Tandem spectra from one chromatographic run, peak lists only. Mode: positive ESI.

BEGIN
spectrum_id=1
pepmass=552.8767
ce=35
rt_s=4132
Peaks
199.1331 / 8.0,
274.0993 / 57.2,
275.1816 / 13.6,
276.3152 / 14.3,
277.2218 / 35.7,
278.2069 / 40.2,
279.1577 / 100.0,
403.2852 / 8.7,
404.3658 / 24.5,
405.3209 / 77.1,
422.4789 / 15.2,
423.2375 / 31.1,
477.4026 / 22.1,
534.3367 / 20.0
END

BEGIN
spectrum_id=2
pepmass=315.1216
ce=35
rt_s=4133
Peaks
121.0323 / 19.1,
177.0658 / 7.2,
202.1450 / 4.9,
244.2620 / 7.3,
245.1025 / 5.9,
255.1567 / 8.9,
262.8080 / 5.0,
273.1931 / 20.7,
278.9814 / 7.2,
283.1737 / 25.5,
286.3202 / 5.5,
287.0324 / 6.3,
297.2738 / 100.0,
305.8079 / 6.0
END

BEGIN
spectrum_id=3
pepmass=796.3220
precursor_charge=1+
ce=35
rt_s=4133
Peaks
322.1292 / 2.8,
425.2897 / 4.3,
475.4038 / 10.3,
479.2070 / 5.7,
505.3011 / 3.1,
574.4281 / 8.9,
649.3805 / 100.0,
667.3677 / 21.8,
703.1872 / 3.0,
712.4180 / 2.8,
721.4578 / 3.2,
764.4457 / 2.9,
777.7382 / 3.7,
778.3981 / 12.3
END

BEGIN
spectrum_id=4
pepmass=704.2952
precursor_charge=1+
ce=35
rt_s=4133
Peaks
227.1962 / 15.7,
318.1240 / 5.1,
325.1677 / 11.5,
344.3394 / 6.9,
361.3491 / 28.7,
362.2935 / 28.3,
412.1910 / 33.3,
413.3325 / 8.5,
501.3946 / 41.5,
502.3598 / 13.4,
519.4103 / 43.9,
520.4351 / 25.9,
686.2772 / 100.0,
687.3212 / 55.1
END

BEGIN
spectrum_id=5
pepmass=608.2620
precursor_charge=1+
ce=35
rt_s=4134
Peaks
274.2031 / 5.7,
275.2744 / 6.7,
316.2144 / 8.6,
401.2556 / 23.9,
404.2760 / 14.6,
419.2255 / 22.6,
460.2867 / 9.6,
461.3805 / 28.1,
473.3235 / 10.2,
479.0670 / 9.2,
504.4156 / 3.5,
520.3980 / 3.6,
533.2001 / 5.9,
548.3578 / 100.0
END

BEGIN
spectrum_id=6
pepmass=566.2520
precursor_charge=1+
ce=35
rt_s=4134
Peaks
271.1768 / 14.1,
272.1484 / 15.0,
306.0365 / 29.2,
324.1984 / 14.7,
401.3177 / 18.8,
404.2435 / 16.0,
419.3580 / 34.3,
436.2197 / 12.1,
437.3755 / 11.6,
473.4690 / 14.5,
490.3425 / 11.4,
521.4445 / 12.8,
547.5366 / 33.6,
548.4716 / 100.0
END

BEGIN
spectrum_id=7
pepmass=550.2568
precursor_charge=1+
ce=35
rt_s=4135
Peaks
274.0650 / 37.2,
275.1482 / 13.3,
276.1255 / 14.7,
277.1698 / 33.3,
278.1685 / 42.7,
279.2777 / 100.0,
403.2911 / 12.7,
404.3250 / 19.1,
405.3910 / 68.5,
421.9837 / 7.0,
423.1636 / 19.1,
477.4212 / 12.4,
478.6844 / 9.3,
534.3119 / 17.9
END

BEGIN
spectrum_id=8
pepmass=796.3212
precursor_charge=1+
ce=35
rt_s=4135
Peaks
247.0126 / 2.1,
274.0511 / 2.6,
322.1405 / 2.1,
475.4245 / 8.8,
479.1596 / 6.3,
505.3462 / 2.7,
546.0486 / 2.3,
574.3965 / 6.1,
592.3234 / 3.2,
649.3587 / 100.0,
667.4208 / 21.1,
721.2968 / 6.5,
777.5519 / 2.9,
778.4203 / 13.5
END

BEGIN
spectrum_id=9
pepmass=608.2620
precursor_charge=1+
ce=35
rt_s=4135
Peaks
274.1069 / 9.8,
316.2849 / 8.8,
401.2141 / 20.7,
402.2769 / 9.9,
404.2913 / 16.3,
419.2330 / 25.2,
420.3334 / 6.8,
461.2451 / 34.1,
462.3163 / 8.1,
473.2937 / 8.5,
479.1415 / 9.6,
533.4203 / 4.7,
548.2905 / 100.0,
549.4078 / 30.2
END

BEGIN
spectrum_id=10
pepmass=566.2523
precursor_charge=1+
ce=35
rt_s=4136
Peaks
271.1785 / 13.7,
272.0718 / 11.0,
306.1295 / 20.6,
324.0742 / 20.1,
401.3538 / 13.7,
404.3016 / 17.6,
419.3011 / 30.0,
437.2508 / 11.9,
473.4027 / 11.0,
491.3336 / 13.6,
521.3995 / 15.5,
547.5331 / 22.7,
548.3640 / 100.0,
556.5133 / 10.7
END

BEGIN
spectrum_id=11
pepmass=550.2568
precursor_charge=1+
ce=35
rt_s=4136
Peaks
199.1571 / 15.5,
274.1210 / 66.3,
275.2245 / 29.8,
276.1952 / 14.9,
277.2003 / 51.4,
278.1963 / 86.7,
279.2221 / 100.0,
403.3275 / 17.0,
404.3285 / 56.7,
405.3621 / 88.5,
422.1623 / 18.4,
423.1732 / 33.1,
477.3179 / 23.7,
534.4650 / 14.5
END

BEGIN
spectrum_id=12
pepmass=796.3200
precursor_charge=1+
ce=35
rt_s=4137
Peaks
256.2405 / 2.6,
274.0851 / 4.0,
425.1764 / 3.8,
475.3215 / 4.8,
479.3179 / 3.4,
574.3320 / 6.0,
649.3555 / 100.0,
666.7507 / 3.2,
667.4998 / 15.7,
712.4777 / 3.1,
721.3314 / 5.6,
760.4586 / 4.4,
777.7651 / 4.7,
778.5220 / 13.0
END

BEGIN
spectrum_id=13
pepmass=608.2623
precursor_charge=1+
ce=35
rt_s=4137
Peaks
274.1508 / 8.2,
316.1926 / 9.2,
401.2693 / 20.7,
402.2980 / 6.8,
404.3902 / 13.0,
419.2449 / 32.3,
420.3552 / 6.6,
461.2590 / 35.2,
462.2681 / 9.6,
473.2589 / 8.1,
479.0730 / 12.8,
533.3272 / 7.4,
548.3220 / 100.0,
549.3613 / 20.8
END

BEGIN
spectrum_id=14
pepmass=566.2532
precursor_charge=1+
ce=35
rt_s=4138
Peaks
271.0170 / 12.7,
272.0607 / 18.9,
275.1682 / 11.1,
306.0328 / 22.9,
324.0229 / 20.0,
401.2770 / 19.5,
404.3290 / 12.2,
419.2470 / 33.7,
437.2894 / 8.7,
473.3005 / 13.4,
491.4284 / 14.7,
547.6205 / 18.8,
548.3078 / 100.0,
556.6214 / 11.8
END

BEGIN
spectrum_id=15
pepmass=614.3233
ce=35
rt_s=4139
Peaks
467.3356 / 18.6,
469.3899 / 8.3,
483.6941 / 9.1,
503.2617 / 11.9,
533.4871 / 16.3,
540.8513 / 11.6,
549.0264 / 21.6,
570.7744 / 10.0,
577.7765 / 11.2,
583.6207 / 8.6,
585.6816 / 8.6,
595.4963 / 92.9,
596.4125 / 100.0,
604.9857 / 18.9
END

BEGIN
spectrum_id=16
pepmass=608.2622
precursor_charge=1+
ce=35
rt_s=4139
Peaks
274.1339 / 10.9,
275.2794 / 8.5,
316.2477 / 9.8,
401.2689 / 29.5,
404.2764 / 15.2,
419.2275 / 32.0,
420.4013 / 9.3,
461.2720 / 40.9,
462.3300 / 13.2,
473.2584 / 8.7,
479.1061 / 11.5,
533.2742 / 8.4,
548.2658 / 100.0,
549.3159 / 28.4
END

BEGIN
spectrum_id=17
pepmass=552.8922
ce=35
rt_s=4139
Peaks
274.0748 / 36.0,
275.1225 / 18.1,
276.2662 / 14.2,
277.2243 / 35.8,
278.1693 / 36.4,
279.2358 / 100.0,
376.2350 / 10.1,
403.2414 / 9.9,
404.3019 / 14.9,
405.3135 / 83.8,
422.4066 / 12.8,
423.2003 / 32.0,
477.3809 / 23.8,
534.3857 / 23.4
END

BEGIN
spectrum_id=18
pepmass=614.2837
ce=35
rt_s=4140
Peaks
533.5544 / 14.2,
539.2872 / 15.8,
540.9798 / 16.4,
549.4309 / 17.7,
553.3795 / 11.7,
555.2816 / 11.6,
567.8835 / 19.2,
577.4731 / 14.1,
580.7908 / 12.9,
581.4637 / 23.7,
595.4755 / 56.4,
596.3409 / 100.0,
597.3039 / 16.2,
604.4775 / 13.7
END

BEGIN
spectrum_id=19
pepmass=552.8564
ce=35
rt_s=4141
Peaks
274.0902 / 36.4,
275.1110 / 14.2,
276.1765 / 14.6,
277.1658 / 36.7,
278.3018 / 41.3,
279.2844 / 100.0,
376.0615 / 8.9,
403.3644 / 12.6,
404.4360 / 12.2,
405.3040 / 81.2,
423.0795 / 49.8,
477.3991 / 27.7,
534.3132 / 25.9,
535.3361 / 10.0
END

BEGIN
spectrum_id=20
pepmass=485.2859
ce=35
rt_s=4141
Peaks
145.0506 / 25.2,
274.1673 / 45.5,
369.7094 / 18.2,
385.6680 / 15.6,
401.1164 / 17.6,
403.3767 / 29.8,
425.3741 / 28.0,
439.2781 / 54.9,
441.2877 / 29.2,
457.3468 / 52.4,
466.7326 / 51.6,
467.5493 / 100.0,
475.9604 / 94.4,
476.8447 / 60.5
END

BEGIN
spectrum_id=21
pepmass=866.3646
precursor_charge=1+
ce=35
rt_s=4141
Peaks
302.2423 / 8.6,
359.0868 / 12.4,
431.3100 / 6.7,
505.3529 / 9.4,
559.5264 / 12.6,
634.5011 / 24.8,
662.4472 / 47.2,
736.4332 / 15.6,
737.3810 / 100.0,
772.4761 / 13.5,
791.4783 / 10.8,
830.4003 / 8.4,
847.5828 / 11.1,
848.3839 / 13.1
END

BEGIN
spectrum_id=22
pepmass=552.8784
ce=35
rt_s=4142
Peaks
274.1354 / 35.9,
275.2000 / 19.5,
276.0632 / 14.4,
277.1469 / 29.0,
278.1792 / 39.7,
279.2451 / 95.8,
403.2759 / 13.9,
404.3132 / 27.8,
405.2753 / 100.0,
423.2440 / 35.9,
477.3187 / 16.5,
534.2685 / 36.2,
535.4117 / 21.6,
536.5440 / 14.0
END

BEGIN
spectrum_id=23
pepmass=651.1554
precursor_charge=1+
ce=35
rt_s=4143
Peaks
184.0379 / 7.9,
271.0812 / 100.0,
403.2027 / 2.2,
433.2007 / 3.5,
475.1320 / 4.4,
501.0925 / 3.0,
503.6676 / 3.2,
504.3928 / 3.1,
519.1511 / 61.2,
521.2737 / 2.4,
549.6770 / 3.0,
565.3094 / 4.7,
632.5067 / 6.2,
633.3230 / 6.4
END

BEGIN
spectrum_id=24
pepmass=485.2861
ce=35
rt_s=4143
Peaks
274.1566 / 69.3,
379.0252 / 23.4,
401.3397 / 18.3,
411.3151 / 49.2,
413.8968 / 17.3,
439.1157 / 65.7,
440.2854 / 20.4,
453.4943 / 15.3,
457.2755 / 53.5,
466.3430 / 32.5,
467.3355 / 95.3,
468.0543 / 31.0,
475.8083 / 100.0,
476.6762 / 31.6
END

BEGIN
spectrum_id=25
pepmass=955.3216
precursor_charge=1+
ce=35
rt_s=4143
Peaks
481.4334 / 2.0,
532.3510 / 2.9,
550.3165 / 11.9,
584.2292 / 9.3,
661.3951 / 3.6,
679.3548 / 5.6,
695.3818 / 3.4,
713.3424 / 7.5,
739.4746 / 3.2,
808.3957 / 14.6,
826.4683 / 100.0,
936.9330 / 3.4,
937.6184 / 10.9
END

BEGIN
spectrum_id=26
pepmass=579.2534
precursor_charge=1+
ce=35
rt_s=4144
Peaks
369.2256 / 6.9,
385.2032 / 6.5,
386.2416 / 9.8,
411.1870 / 9.8,
412.1884 / 8.4,
428.2808 / 6.5,
433.2732 / 100.0,
434.2785 / 52.2,
451.2621 / 15.4,
475.3304 / 11.1,
535.3868 / 9.0,
562.3019 / 17.0,
563.3325 / 77.2,
564.3811 / 15.4
END

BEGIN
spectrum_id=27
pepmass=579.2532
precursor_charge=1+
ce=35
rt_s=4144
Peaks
281.1855 / 10.2,
300.1506 / 23.3,
368.1028 / 19.0,
385.2649 / 27.4,
404.2145 / 14.6,
410.1956 / 11.6,
411.2260 / 14.9,
427.2762 / 16.0,
433.2858 / 76.9,
450.2770 / 23.2,
519.3365 / 11.1,
534.3794 / 16.8,
561.3303 / 28.8,
562.3076 / 100.0
END

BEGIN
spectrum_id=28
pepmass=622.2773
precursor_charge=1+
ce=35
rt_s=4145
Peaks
475.3115 / 100.0,
493.2875 / 2.4
END

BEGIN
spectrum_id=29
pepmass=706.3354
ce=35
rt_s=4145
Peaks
327.2019 / 4.6,
359.1174 / 33.6,
367.2801 / 5.8,
375.4648 / 9.4,
376.4532 / 16.4,
377.4051 / 17.4,
385.2336 / 30.3,
402.2580 / 14.4,
503.5078 / 5.1,
559.5417 / 26.0,
560.4493 / 13.7,
577.3812 / 100.0,
687.4106 / 10.5,
688.4085 / 24.0
END

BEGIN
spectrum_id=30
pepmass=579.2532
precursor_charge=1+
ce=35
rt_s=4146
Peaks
281.1051 / 15.2,
300.1486 / 20.7,
368.0122 / 17.6,
385.1901 / 27.1,
404.3552 / 12.9,
410.2595 / 17.0,
411.2141 / 19.4,
427.2779 / 13.6,
433.2342 / 79.2,
450.2239 / 21.4,
519.3348 / 12.6,
534.3740 / 14.8,
561.5430 / 37.0,
562.3363 / 100.0
END

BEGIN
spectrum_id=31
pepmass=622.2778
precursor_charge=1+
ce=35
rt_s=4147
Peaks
475.3368 / 100.0,
493.2875 / 2.9
END

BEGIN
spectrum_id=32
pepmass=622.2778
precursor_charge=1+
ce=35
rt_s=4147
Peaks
475.3073 / 100.0,
476.3441 / 27.1,
493.1165 / 3.9
END

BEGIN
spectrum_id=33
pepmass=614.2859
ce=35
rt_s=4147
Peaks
323.3683 / 12.4,
425.1014 / 11.3,
453.4297 / 14.0,
532.9744 / 16.1,
539.1736 / 11.0,
549.1439 / 13.7,
569.1893 / 12.6,
577.3192 / 21.8,
581.3989 / 20.4,
582.3819 / 11.4,
595.3233 / 53.6,
596.2833 / 100.0,
597.0463 / 26.0,
605.1444 / 11.3
END

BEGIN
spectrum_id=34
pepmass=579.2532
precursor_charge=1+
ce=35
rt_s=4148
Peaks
300.1376 / 7.1,
385.1836 / 6.3,
386.2482 / 9.6,
411.2423 / 9.3,
412.2206 / 7.6,
433.3184 / 100.0,
434.3234 / 51.7,
435.3268 / 6.3,
451.2471 / 17.2,
475.3830 / 11.6,
545.3519 / 6.0,
562.3210 / 16.9,
563.3098 / 63.0,
564.3240 / 12.1
END

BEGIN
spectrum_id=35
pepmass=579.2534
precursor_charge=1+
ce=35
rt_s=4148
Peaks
281.1985 / 11.6,
300.2158 / 18.0,
368.1480 / 12.3,
385.1860 / 25.6,
404.3460 / 13.1,
410.1984 / 16.1,
411.2368 / 14.3,
427.2714 / 12.3,
433.2239 / 70.7,
450.2291 / 20.5,
519.3537 / 12.3,
534.3322 / 17.4,
561.3141 / 19.8,
562.3827 / 100.0
END

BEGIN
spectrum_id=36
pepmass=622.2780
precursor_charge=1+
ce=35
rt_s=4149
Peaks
475.3354 / 100.0,
493.2120 / 2.5
END

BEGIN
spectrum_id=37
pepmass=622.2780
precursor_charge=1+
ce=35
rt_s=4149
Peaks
475.3242 / 100.0,
476.3181 / 25.0,
493.1860 / 4.7
END

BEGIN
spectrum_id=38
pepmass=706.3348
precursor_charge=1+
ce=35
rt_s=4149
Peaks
249.0589 / 6.8,
359.2229 / 29.5,
367.2654 / 7.0,
375.2570 / 7.1,
377.3367 / 7.3,
385.2423 / 25.7,
402.2764 / 12.5,
558.3776 / 6.0,
559.3876 / 18.8,
560.4056 / 15.0,
576.6966 / 8.3,
577.4479 / 100.0,
687.2567 / 5.5,
688.4090 / 14.3
END

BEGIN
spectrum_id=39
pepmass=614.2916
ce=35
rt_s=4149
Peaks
370.2949 / 12.1,
467.3365 / 24.2,
468.4453 / 13.8,
471.5608 / 11.7,
492.3436 / 18.3,
541.2398 / 20.5,
553.6229 / 19.8,
566.9453 / 13.3,
577.5460 / 17.1,
582.5699 / 12.6,
586.6086 / 14.3,
595.5311 / 93.7,
596.3018 / 100.0,
601.9309 / 16.1
END

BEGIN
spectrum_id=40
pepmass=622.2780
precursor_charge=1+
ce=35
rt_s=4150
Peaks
475.3628 / 100.0,
476.4343 / 22.9,
493.1533 / 4.1
END

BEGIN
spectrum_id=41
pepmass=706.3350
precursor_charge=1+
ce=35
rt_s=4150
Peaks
202.1079 / 4.6,
249.2021 / 8.0,
359.2001 / 31.4,
367.2245 / 8.7,
375.4576 / 4.0,
376.4056 / 9.8,
385.0817 / 26.6,
402.3154 / 17.8,
559.3914 / 22.2,
560.4504 / 10.0,
576.8210 / 7.5,
577.4285 / 100.0,
687.5475 / 4.5,
688.2227 / 15.0
END

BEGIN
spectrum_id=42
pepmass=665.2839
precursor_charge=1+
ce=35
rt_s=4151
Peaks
330.1473 / 27.5,
348.1699 / 100.0,
371.1910 / 21.5,
389.2423 / 42.3,
403.3659 / 32.3,
423.1868 / 50.9,
475.0734 / 34.8,
544.3711 / 13.9,
550.2232 / 23.9,
572.1950 / 21.2,
573.3392 / 59.3,
590.2469 / 40.5,
646.5784 / 30.8,
647.4474 / 44.6
END

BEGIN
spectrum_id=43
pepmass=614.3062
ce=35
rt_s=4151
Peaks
367.2390 / 9.1,
424.9557 / 8.5,
454.8089 / 8.6,
461.9030 / 12.6,
466.7333 / 12.3,
467.4317 / 24.5,
468.3936 / 9.6,
485.3806 / 8.5,
534.3623 / 22.0,
539.2354 / 9.0,
570.3803 / 15.0,
577.3683 / 19.9,
595.4679 / 87.3,
596.3986 / 100.0
END

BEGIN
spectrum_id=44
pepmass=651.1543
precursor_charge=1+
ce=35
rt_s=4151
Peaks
184.0861 / 6.2,
271.0264 / 100.0,
433.2170 / 5.6,
475.2109 / 4.6,
503.3245 / 4.1,
519.2343 / 70.8,
521.1194 / 2.2,
530.4283 / 2.1,
565.1948 / 4.3,
632.7158 / 8.5,
633.5441 / 8.0
END

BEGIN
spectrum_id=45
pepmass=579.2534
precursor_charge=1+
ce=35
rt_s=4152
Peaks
281.0601 / 11.2,
300.1821 / 15.7,
368.2124 / 10.8,
385.1605 / 27.1,
410.2551 / 9.4,
411.1930 / 15.3,
427.1856 / 12.8,
433.2972 / 100.0,
434.2845 / 13.0,
450.3098 / 19.2,
534.3615 / 9.2,
561.2908 / 16.5,
562.3196 / 93.8,
563.3962 / 23.4
END

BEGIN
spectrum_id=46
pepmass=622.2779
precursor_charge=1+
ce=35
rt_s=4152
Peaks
475.5098 / 33.1,
476.3678 / 100.0,
477.3414 / 32.5,
494.2753 / 4.2,
605.3643 / 2.2
END

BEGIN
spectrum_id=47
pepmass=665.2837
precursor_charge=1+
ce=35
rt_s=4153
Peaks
330.1127 / 20.7,
348.1713 / 100.0,
371.2203 / 20.8,
389.2195 / 44.4,
403.2981 / 43.4,
423.2001 / 42.4,
475.3961 / 25.8,
544.2784 / 17.6,
550.3000 / 18.7,
572.1116 / 20.8,
573.3134 / 56.4,
590.1371 / 43.6,
646.4454 / 26.4,
647.3723 / 48.7
END

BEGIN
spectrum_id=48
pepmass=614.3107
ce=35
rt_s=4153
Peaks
422.1097 / 10.1,
467.4709 / 13.5,
485.5189 / 14.6,
525.3599 / 10.5,
541.7411 / 16.9,
550.5943 / 18.5,
564.4789 / 23.7,
567.9074 / 10.5,
577.2781 / 11.4,
578.3159 / 27.9,
581.6210 / 11.8,
595.2042 / 65.9,
596.3804 / 100.0,
597.3676 / 16.5
END

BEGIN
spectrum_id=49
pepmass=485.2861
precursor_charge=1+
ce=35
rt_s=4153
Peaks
144.9480 / 13.0,
242.9756 / 9.8,
359.1912 / 13.2,
398.9158 / 11.2,
403.1379 / 43.5,
411.2627 / 33.1,
420.6721 / 24.2,
439.2572 / 32.1,
457.3607 / 72.9,
463.4810 / 10.1,
467.1307 / 100.0,
467.8773 / 15.4,
475.9322 / 45.4,
476.8292 / 49.1
END

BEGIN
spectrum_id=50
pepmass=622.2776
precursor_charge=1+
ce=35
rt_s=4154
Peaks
475.5064 / 33.4,
476.3594 / 100.0,
477.3062 / 34.3,
494.1988 / 4.2,
605.3591 / 2.6
END

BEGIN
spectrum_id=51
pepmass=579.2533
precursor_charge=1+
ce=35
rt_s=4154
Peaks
300.1005 / 15.6,
368.3111 / 9.2,
385.2006 / 17.6,
404.3309 / 10.0,
410.2713 / 9.7,
411.3154 / 14.3,
427.1901 / 10.9,
433.2318 / 100.0,
434.2776 / 12.1,
450.2758 / 15.7,
534.3394 / 13.3,
561.4714 / 19.4,
562.3406 / 87.0,
563.3666 / 23.6
END

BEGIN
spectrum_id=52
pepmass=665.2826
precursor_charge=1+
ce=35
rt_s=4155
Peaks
330.1555 / 18.3,
331.1393 / 20.6,
348.2045 / 100.0,
371.2760 / 25.2,
389.2208 / 46.7,
403.2580 / 39.6,
423.3005 / 53.7,
475.3922 / 41.5,
544.3886 / 25.2,
572.2601 / 17.5,
573.3054 / 60.5,
590.2059 / 53.2,
646.5440 / 46.9,
647.3433 / 64.3
END

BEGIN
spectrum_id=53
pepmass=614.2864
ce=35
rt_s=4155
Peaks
399.2520 / 14.7,
467.2756 / 16.6,
533.4314 / 29.6,
549.8963 / 19.8,
564.3611 / 20.0,
568.3393 / 29.2,
577.3441 / 58.9,
578.7693 / 16.1,
581.3660 / 35.4,
582.6850 / 18.2,
595.4044 / 91.4,
596.4610 / 100.0,
597.4166 / 21.6,
599.6795 / 17.2
END

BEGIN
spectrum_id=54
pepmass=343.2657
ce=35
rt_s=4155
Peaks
307.3001 / 4.0,
315.3747 / 2.0,
325.3025 / 100.0
END

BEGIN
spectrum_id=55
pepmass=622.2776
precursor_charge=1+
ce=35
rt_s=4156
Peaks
475.5163 / 38.0,
476.3652 / 100.0,
477.3002 / 32.9,
494.2273 / 4.8
END

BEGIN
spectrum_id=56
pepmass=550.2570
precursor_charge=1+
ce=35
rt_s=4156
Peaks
274.1421 / 6.1,
277.1194 / 19.8,
308.1528 / 3.9,
403.2766 / 100.0,
421.2119 / 10.3,
475.3343 / 8.6,
531.7578 / 2.3,
532.4230 / 7.1
END

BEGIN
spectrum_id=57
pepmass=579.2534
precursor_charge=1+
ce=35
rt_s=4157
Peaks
300.1791 / 14.0,
368.2236 / 9.7,
385.2365 / 18.7,
410.3810 / 9.3,
411.2255 / 11.9,
427.1301 / 11.4,
433.2834 / 100.0,
434.3511 / 13.1,
450.3715 / 12.2,
519.2189 / 8.5,
534.4025 / 10.9,
561.4437 / 19.8,
562.3333 / 76.1,
563.3633 / 18.0
END

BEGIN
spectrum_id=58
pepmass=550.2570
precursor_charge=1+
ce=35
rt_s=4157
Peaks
162.0274 / 2.1,
179.0519 / 9.2,
277.1765 / 4.4,
308.2751 / 3.8,
403.2780 / 3.3,
404.4703 / 13.0,
405.3572 / 100.0,
423.2678 / 37.5,
477.4625 / 13.7,
534.3998 / 4.3
END

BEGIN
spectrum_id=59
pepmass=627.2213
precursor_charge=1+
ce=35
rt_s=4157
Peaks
443.4166 / 15.8,
460.8706 / 13.3,
465.2665 / 10.0,
477.3712 / 29.1,
478.4089 / 50.9,
479.4421 / 100.0,
480.4505 / 13.8,
488.0905 / 10.0,
489.0832 / 9.3,
497.2500 / 9.9,
506.3780 / 13.3,
608.3129 / 17.5,
609.2468 / 35.6,
617.2330 / 9.9
END

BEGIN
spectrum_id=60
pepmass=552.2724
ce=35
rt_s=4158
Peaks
179.0764 / 7.4,
277.1991 / 3.5,
308.1976 / 4.7,
405.2346 / 100.0,
423.1620 / 36.6,
477.2924 / 13.8,
534.4138 / 2.9
END

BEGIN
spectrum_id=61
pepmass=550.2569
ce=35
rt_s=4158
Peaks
274.1257 / 6.7,
277.2214 / 17.4,
308.0992 / 4.0,
403.2608 / 100.0,
421.2269 / 9.2,
475.2648 / 9.8,
531.2692 / 2.3,
532.3398 / 6.1
END

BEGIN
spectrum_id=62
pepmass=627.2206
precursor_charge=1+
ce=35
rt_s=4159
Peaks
365.1842 / 11.9,
443.4180 / 12.7,
461.3555 / 6.3,
471.1657 / 7.1,
477.3362 / 33.6,
478.3690 / 32.5,
479.3745 / 100.0,
480.3417 / 14.7,
488.9011 / 6.4,
506.2361 / 20.4,
507.3095 / 8.8,
608.3040 / 21.2,
609.4272 / 29.6,
610.1436 / 8.0
END

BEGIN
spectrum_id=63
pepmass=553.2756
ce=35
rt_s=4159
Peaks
161.9919 / 2.1,
179.0311 / 9.8,
277.2217 / 3.3,
308.1281 / 5.3,
405.3129 / 100.0,
406.3116 / 35.1,
423.1971 / 51.0,
424.1782 / 11.8,
477.3070 / 13.8,
478.4371 / 5.9,
535.3585 / 2.4
END

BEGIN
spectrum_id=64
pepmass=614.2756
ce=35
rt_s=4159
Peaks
304.3325 / 15.4,
395.2441 / 14.2,
467.3146 / 37.1,
533.4974 / 14.8,
537.7442 / 15.8,
539.5696 / 23.0,
564.3528 / 30.0,
569.4311 / 29.4,
577.4780 / 32.0,
578.2985 / 30.0,
581.4395 / 72.1,
582.3679 / 15.7,
595.3660 / 100.0,
596.4695 / 89.7
END

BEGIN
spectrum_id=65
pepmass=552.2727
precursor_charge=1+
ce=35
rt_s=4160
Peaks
179.0107 / 8.2,
277.1926 / 3.0,
308.1103 / 4.1,
405.2451 / 100.0,
423.1519 / 39.6,
477.3246 / 15.2
END

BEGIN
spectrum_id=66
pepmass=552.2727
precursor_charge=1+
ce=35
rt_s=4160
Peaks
178.9787 / 9.9,
277.1438 / 3.1,
308.1562 / 5.5,
405.3174 / 100.0,
406.3998 / 38.5,
423.1885 / 48.3,
424.1813 / 14.4,
477.3137 / 11.0,
478.4175 / 6.9,
535.3265 / 2.4
END

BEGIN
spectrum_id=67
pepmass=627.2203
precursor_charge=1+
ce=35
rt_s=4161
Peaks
386.2075 / 15.6,
443.2675 / 25.0,
461.0881 / 14.7,
477.3447 / 28.2,
478.4921 / 48.3,
479.3593 / 100.0,
480.3643 / 10.5,
488.4268 / 13.8,
506.1638 / 25.2,
507.3179 / 19.6,
580.6443 / 13.1,
591.3471 / 11.9,
594.3959 / 10.8,
609.4584 / 19.7
END

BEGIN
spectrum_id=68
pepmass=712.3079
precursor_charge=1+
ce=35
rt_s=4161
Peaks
225.9984 / 2.1,
238.1354 / 10.8,
256.1821 / 4.6,
274.1413 / 31.1,
403.2999 / 70.3,
421.2408 / 23.9,
582.5928 / 2.5,
628.4473 / 39.1,
658.3826 / 13.0,
676.1882 / 13.1,
694.2425 / 100.0
END

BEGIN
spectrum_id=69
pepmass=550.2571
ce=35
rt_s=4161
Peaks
274.1589 / 3.5,
277.2563 / 10.4,
308.2529 / 4.3,
403.3082 / 100.0,
421.3303 / 7.1,
475.3718 / 10.5,
532.4916 / 3.8
END

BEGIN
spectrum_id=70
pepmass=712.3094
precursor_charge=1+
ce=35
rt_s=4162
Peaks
238.2135 / 6.8,
256.1225 / 7.1,
274.0992 / 26.5,
403.3596 / 58.4,
421.1746 / 23.8,
628.3361 / 33.3,
658.3323 / 13.1,
676.2599 / 12.6,
694.2358 / 100.0
END

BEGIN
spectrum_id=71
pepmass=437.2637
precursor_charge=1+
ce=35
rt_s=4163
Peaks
267.1012 / 2.8,
283.1621 / 3.2,
401.3582 / 4.2,
419.2259 / 100.0
END

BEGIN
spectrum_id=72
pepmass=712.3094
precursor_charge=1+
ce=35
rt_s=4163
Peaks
238.1446 / 8.5,
274.0336 / 27.0,
403.2618 / 58.2,
404.4043 / 11.8,
421.1588 / 22.2,
628.3470 / 31.9,
629.3255 / 6.6,
658.3996 / 11.6,
659.4357 / 5.5,
676.3008 / 11.7,
677.4179 / 6.3,
693.6802 / 6.5,
694.2936 / 100.0,
695.3658 / 43.7
END

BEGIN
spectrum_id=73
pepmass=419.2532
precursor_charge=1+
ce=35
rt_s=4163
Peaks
143.9742 / 7.2,
196.0504 / 3.6,
213.0711 / 3.5,
239.2364 / 15.5,
247.1051 / 4.5,
259.3232 / 6.9,
273.1672 / 3.3,
373.4059 / 4.8,
374.4380 / 10.1,
383.3324 / 21.8,
384.3109 / 16.5,
391.4786 / 5.6,
401.3067 / 100.0,
402.2870 / 59.2
END

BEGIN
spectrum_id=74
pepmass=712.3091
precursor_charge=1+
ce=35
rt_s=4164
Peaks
238.0909 / 8.8,
256.0735 / 5.7,
274.1183 / 28.1,
403.2935 / 77.0,
421.0970 / 21.7,
628.3022 / 38.6,
658.3749 / 16.0,
675.7576 / 4.2,
676.4333 / 12.6,
694.2523 / 100.0
END

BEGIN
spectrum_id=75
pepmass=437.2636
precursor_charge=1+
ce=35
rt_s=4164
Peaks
267.1068 / 2.1,
401.3905 / 4.4,
419.2237 / 100.0
END

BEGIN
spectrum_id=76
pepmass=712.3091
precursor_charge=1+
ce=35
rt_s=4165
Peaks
238.1658 / 6.2,
256.1319 / 4.0,
274.0652 / 23.8,
403.3219 / 50.8,
404.3641 / 8.4,
421.1091 / 19.0,
628.3085 / 19.5,
629.3724 / 5.2,
658.3723 / 7.3,
659.3896 / 3.0,
676.1915 / 10.1,
677.2908 / 4.3,
694.2876 / 100.0,
695.3018 / 30.2
END

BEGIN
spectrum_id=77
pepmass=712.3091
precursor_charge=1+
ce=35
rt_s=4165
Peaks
274.0629 / 16.7,
308.1664 / 32.2,
403.3038 / 18.1,
404.3109 / 39.5,
405.3995 / 10.6,
421.2404 / 9.0,
422.2508 / 10.1,
585.3316 / 10.8,
629.2849 / 21.6,
630.3629 / 8.4,
659.3625 / 10.2,
677.2667 / 11.1,
695.2618 / 100.0,
696.3775 / 36.4
END

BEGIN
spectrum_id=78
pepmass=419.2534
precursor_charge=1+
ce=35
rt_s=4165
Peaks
144.0631 / 6.1,
239.0862 / 14.1,
247.1544 / 5.5,
259.2021 / 6.4,
276.2289 / 4.4,
289.1631 / 3.5,
356.3235 / 3.4,
373.3716 / 5.0,
374.4039 / 6.2,
383.2943 / 17.8,
384.3698 / 15.4,
391.4448 / 3.6,
401.2837 / 100.0,
402.2917 / 50.0
END

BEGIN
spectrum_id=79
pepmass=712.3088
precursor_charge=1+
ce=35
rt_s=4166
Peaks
238.0553 / 7.1,
256.0558 / 4.3,
274.0847 / 21.1,
403.2836 / 49.8,
404.3046 / 3.5,
421.1233 / 18.3,
628.2975 / 22.8,
629.4107 / 3.4,
658.2919 / 8.5,
676.2580 / 11.9,
694.2604 / 100.0,
695.3358 / 16.3
END

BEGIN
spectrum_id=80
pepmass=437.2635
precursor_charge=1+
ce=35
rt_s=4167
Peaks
283.2289 / 2.5,
401.3456 / 4.5,
419.2524 / 100.0
END

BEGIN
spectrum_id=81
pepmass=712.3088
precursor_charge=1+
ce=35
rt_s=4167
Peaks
274.1182 / 14.6,
275.0883 / 9.0,
308.1087 / 25.6,
403.2984 / 16.5,
404.3118 / 40.4,
405.3568 / 7.3,
421.1408 / 7.4,
422.2339 / 11.0,
585.3021 / 7.1,
629.3422 / 17.4,
659.3558 / 12.6,
677.3311 / 13.7,
695.2867 / 100.0,
696.3910 / 30.9
END

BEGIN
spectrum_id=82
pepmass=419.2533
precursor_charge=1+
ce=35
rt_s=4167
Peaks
144.0119 / 8.7,
196.0841 / 3.4,
239.1828 / 14.1,
247.2519 / 3.8,
259.2462 / 5.9,
276.2547 / 3.1,
356.2519 / 3.2,
373.3292 / 6.7,
374.3635 / 5.8,
383.3009 / 25.4,
384.2690 / 16.2,
391.4034 / 5.0,
401.2995 / 100.0,
402.3415 / 55.6
END

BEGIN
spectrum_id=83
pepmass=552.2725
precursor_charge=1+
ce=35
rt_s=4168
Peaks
179.0990 / 6.7,
180.0623 / 2.5,
181.0854 / 5.6,
309.1886 / 2.6,
310.2079 / 2.5,
405.4572 / 29.1,
406.3466 / 53.2,
407.2787 / 100.0,
423.3313 / 11.0,
424.2311 / 28.2,
425.1932 / 37.4,
478.3324 / 10.6,
479.4638 / 16.9,
536.4213 / 5.2
END

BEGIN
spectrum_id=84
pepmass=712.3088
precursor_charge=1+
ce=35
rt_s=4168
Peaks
274.0530 / 19.2,
308.1133 / 24.4,
403.3249 / 17.7,
404.3857 / 40.4,
405.4520 / 7.8,
422.2405 / 15.5,
567.3920 / 8.2,
585.3832 / 7.9,
629.3246 / 17.8,
630.2484 / 7.3,
659.3137 / 9.6,
677.2700 / 9.2,
695.2747 / 100.0,
696.4052 / 46.2
END

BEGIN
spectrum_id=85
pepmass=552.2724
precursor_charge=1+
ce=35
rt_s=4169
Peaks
179.0477 / 4.6,
180.1036 / 2.3,
181.0892 / 4.6,
310.1369 / 3.1,
405.4849 / 18.7,
406.3305 / 30.8,
407.3121 / 100.0,
423.3278 / 8.4,
424.2266 / 15.4,
425.1865 / 33.5,
478.3464 / 4.6,
479.4257 / 13.8,
536.3601 / 5.8
END

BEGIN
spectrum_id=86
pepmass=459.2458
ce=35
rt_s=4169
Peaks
305.1107 / 100.0,
397.3505 / 3.5,
441.2841 / 28.6
END

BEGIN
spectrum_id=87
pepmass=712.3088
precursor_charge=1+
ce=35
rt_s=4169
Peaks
274.0762 / 18.1,
275.1635 / 7.5,
308.0436 / 12.3,
403.4800 / 18.8,
404.3102 / 27.7,
405.3856 / 6.7,
421.2264 / 6.7,
422.1827 / 12.2,
585.2339 / 4.4,
629.2932 / 25.7,
659.3710 / 9.2,
677.2624 / 9.1,
695.2540 / 100.0,
696.3747 / 25.1
END

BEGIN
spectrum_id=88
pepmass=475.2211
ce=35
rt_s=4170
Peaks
209.0043 / 53.8,
233.1233 / 8.8,
235.1263 / 2.9,
261.1455 / 2.7,
262.9802 / 7.2,
303.1628 / 4.1,
315.2715 / 3.0,
321.1206 / 100.0,
400.8303 / 2.7,
410.9203 / 3.3,
429.3117 / 7.1,
431.4787 / 2.9,
457.4176 / 29.5,
458.3774 / 4.6
END

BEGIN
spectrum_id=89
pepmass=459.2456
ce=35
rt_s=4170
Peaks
305.2465 / 100.0,
397.2786 / 2.0,
440.7726 / 5.2,
441.4769 / 22.4
END

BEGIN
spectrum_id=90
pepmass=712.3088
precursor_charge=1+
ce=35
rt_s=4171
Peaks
238.0857 / 5.2,
274.0406 / 15.8,
275.1619 / 5.8,
308.1569 / 10.3,
403.3217 / 20.6,
404.3119 / 31.3,
405.4095 / 5.1,
421.2155 / 6.1,
422.1829 / 11.8,
629.3136 / 21.8,
659.3500 / 11.0,
677.2645 / 14.6,
695.2714 / 100.0,
696.2977 / 23.7
END

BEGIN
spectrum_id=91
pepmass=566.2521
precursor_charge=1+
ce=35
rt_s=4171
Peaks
177.1246 / 11.0,
271.1290 / 15.2,
272.1151 / 18.3,
306.0526 / 26.8,
316.2672 / 12.9,
324.1954 / 20.1,
401.3524 / 19.0,
404.3576 / 25.6,
419.3035 / 24.6,
434.2334 / 11.1,
473.3559 / 16.6,
547.5690 / 20.8,
548.4799 / 100.0,
556.8489 / 10.3
END

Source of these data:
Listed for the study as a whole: Petroselinum crispum, blank sample
MS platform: LTQ-FT (Thermo Fisher Scientific)
This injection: cultivar: Paramount; treatment: cultivation shelf grown; tissue: root; organism: Petroselinum crispum
Project: LC-MS analysis of parsley
Repository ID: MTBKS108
